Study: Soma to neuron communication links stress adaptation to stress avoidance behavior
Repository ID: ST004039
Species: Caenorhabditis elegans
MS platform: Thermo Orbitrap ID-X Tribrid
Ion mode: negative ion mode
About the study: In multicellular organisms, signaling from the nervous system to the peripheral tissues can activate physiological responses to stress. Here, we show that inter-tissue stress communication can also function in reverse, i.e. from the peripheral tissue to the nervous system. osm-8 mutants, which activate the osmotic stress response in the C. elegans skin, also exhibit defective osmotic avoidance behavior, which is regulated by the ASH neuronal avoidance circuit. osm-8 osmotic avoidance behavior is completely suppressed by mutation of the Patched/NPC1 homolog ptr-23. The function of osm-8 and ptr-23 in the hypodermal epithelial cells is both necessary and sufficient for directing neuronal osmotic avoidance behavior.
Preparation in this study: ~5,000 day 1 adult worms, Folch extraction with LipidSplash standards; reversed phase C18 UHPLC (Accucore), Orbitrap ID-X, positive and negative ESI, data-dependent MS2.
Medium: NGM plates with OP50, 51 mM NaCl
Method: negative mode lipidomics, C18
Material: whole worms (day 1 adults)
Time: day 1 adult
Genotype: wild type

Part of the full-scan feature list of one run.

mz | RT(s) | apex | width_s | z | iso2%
313.238 | 215 | 2.4e5 | 27 | - | -
451.201 | 215 | 2.2e5 | 8 | - | -
660.388 | 215 | 1.9e5 | 6 | - | -
413.327 | 215 | 1.8e5 | 35 | - | -
530.197 | 215 | 1.8e5 | 9 | - | -
483.369 | 215 | 1.8e5 | 18 | - | -
511.400 | 215 | 1.8e5 | 23 | - | -
950.538 | 215 | 1.8e5 | 32 | - | -
952.554 | 215 | 1.7e5 | 15 | - | -
730.430 | 215 | 1.4e5 | 17 | - | -
299.223 | 215 | 1.2e5 | 24 | - | -
423.348 | 215 | 1.0e5 | 30 | - | -
499.364 | 215 | 1.0e5 | 24 | - | -
425.290 | 215 | 9.6e4 | 32 | - | -
370.304 | 215 | 8.9e4 | 32 | - | -
457.317 | 215 | 7.7e4 | 56 | - | -
369.155 | 215 | 7.6e4 | 50 | - | -
635.059 | 215 | 7.6e4 | 18 | - | -
467.338 | 215 | 7.6e4 | 46 | - | -
387.239 | 215 | 7.5e4 | 32 | - | -
347.207 | 215 | 7.2e4 | 110 | - | -
325.275 | 217 | 1.9e5 | 46 | - | -
443.228 | 217 | 1.7e5 | 11 | - | -
439.379 | 217 | 1.5e5 | 41 | - | -
548.297 | 217 | 1.5e5 | 11 | - | -
553.411 | 217 | 1.1e5 | 35 | - | -
441.249 | 217 | 1.1e5 | 21 | - | -
271.082 | 217 | 1.1e5 | 20 | - | -
858.476 | 217 | 1.0e5 | 35 | - | -
648.387 | 217 | 1.0e5 | 14 | - | -
412.351 | 217 | 1.0e5 | 50 | - | -
523.400 | 217 | 9.9e4 | 32 | - | -
471.223 | 217 | 9.2e4 | 106 | - | -
277.181 | 217 | 8.8e4 | 30 | - | -
551.432 | 217 | 8.6e4 | 47 | - | -
537.416 | 217 | 8.3e4 | 33 | - | -
653.070 | 217 | 7.8e4 | 15 | - | -
330.164 | 217 | 7.7e4 | 35 | - | -
423.311 | 217 | 7.1e4 | 17 | - | -
355.285 | 218 | 2.5e5 | 29 | - | -
